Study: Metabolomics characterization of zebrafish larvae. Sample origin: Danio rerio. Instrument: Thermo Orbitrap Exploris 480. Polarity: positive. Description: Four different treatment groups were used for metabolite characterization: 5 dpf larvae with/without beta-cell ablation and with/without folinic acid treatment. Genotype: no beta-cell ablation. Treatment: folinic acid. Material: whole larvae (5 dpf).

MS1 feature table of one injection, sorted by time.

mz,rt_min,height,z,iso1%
596.373,2.88,1.8e5,-,-
627.293,2.88,1.7e5,-,-
435.322,2.88,1.6e5,-,-
591.353,2.88,1.4e5,-,-
310.131,2.88,1.4e5,-,-
594.376,2.88,1.4e5,-,-
636.388,2.88,1.4e5,-,-
402.270,2.88,1.3e5,-,-
634.410,2.88,1.1e5,-,-
477.248,2.88,1.1e5,-,-
558.319,2.88,1.0e5,-,-
622.371,2.88,9.1e4,-,-
789.552,2.88,8.7e4,-,-
578.375,2.88,8.0e4,-,-
493.339,2.88,7.9e4,-,-
490.321,2.88,7.1e4,-,-
648.423,2.88,7.0e4,-,-
304.158,2.88,6.4e4,-,-
343.296,2.89,6.0e5,1,21
461.113,2.89,6.0e5,1,30
590.322,2.89,5.8e5,1,31
482.324,2.89,5.6e5,1,25
359.258,2.89,5.5e5,1,34
256.090,2.89,5.0e5,-,-
636.315,2.89,4.9e5,-,-
516.309,2.89,4.8e5,1,25
413.337,2.89,4.7e5,-,-
580.361,2.89,4.4e5,-,-
372.311,2.89,4.2e5,-,-
489.096,2.89,4.1e5,-,-
268.118,2.89,3.9e5,-,-
308.070,2.89,3.8e5,-,-
603.292,2.89,3.7e5,-,-
370.295,2.89,3.6e5,-,-
556.339,2.89,3.6e5,-,-
184.073,2.89,3.5e5,-,-
621.304,2.89,3.1e5,-,-
508.341,2.89,3.0e5,-,-
445.106,2.89,3.0e5,-,-
546.355,2.89,3.0e5,-,-
448.036,2.89,3.0e5,-,-
454.293,2.89,3.0e5,-,-
680.386,2.89,2.9e5,1,33
335.189,2.89,2.9e5,-,-
392.280,2.89,2.7e5,-,-
386.327,2.89,2.7e5,-,-
396.311,2.89,2.6e5,-,-
385.274,2.89,2.5e5,-,-
478.293,2.89,2.3e5,-,-
214.180,2.89,2.3e5,-,-
387.321,2.89,2.3e5,-,-
480.309,2.89,2.1e5,-,-
361.274,2.89,2.1e5,-,-
142.087,2.89,2.1e5,-,-
503.348,2.89,2.0e5,-,-
524.298,2.89,2.0e5,-,-
436.306,2.89,1.9e5,-,-
504.282,2.89,1.9e5,-,-
506.325,2.89,1.9e5,-,-
422.327,2.89,1.9e5,-,-
381.275,2.89,1.9e5,-,-
592.332,2.89,1.9e5,-,-
721.586,2.89,1.9e5,-,-
420.311,2.89,1.8e5,-,-
462.321,2.89,1.8e5,-,-
344.280,2.89,1.8e5,-,-
502.293,2.89,1.7e5,-,-
371.327,2.89,1.7e5,-,-
243.059,2.89,1.6e5,-,-
450.034,2.89,1.6e5,-,-
397.311,2.89,1.6e5,-,-
584.334,2.89,1.6e5,-,-
465.369,2.89,1.6e5,-,-
510.356,2.89,1.6e5,-,-
232.191,2.89,1.5e5,-,-
385.306,2.89,1.5e5,-,-
480.345,2.89,1.4e5,-,-
724.413,2.89,1.4e5,-,-
402.233,2.89,1.4e5,-,-
645.304,2.89,1.4e5,-,-
573.303,2.89,1.4e5,-,-
240.232,2.89,1.3e5,-,-
313.274,2.89,1.3e5,-,-
412.342,2.89,1.2e5,-,-
490.288,2.89,1.1e5,-,-
265.165,2.89,1.0e5,-,-
372.259,2.89,9.8e4,-,-
581.309,2.89,9.6e4,-,-
558.383,2.89,9.6e4,-,-
553.201,2.89,9.4e4,-,-
662.330,2.89,9.3e4,-,-
410.290,2.89,9.1e4,-,-
341.305,2.89,9.0e4,-,-
230.140,2.89,8.5e4,-,-
455.348,2.89,8.4e4,-,-
392.218,2.89,8.4e4,-,-
176.074,2.89,8.3e4,-,-
417.278,2.90,3.4e5,-,-
630.422,2.90,3.1e5,1,45
360.363,2.90,2.3e5,-,-
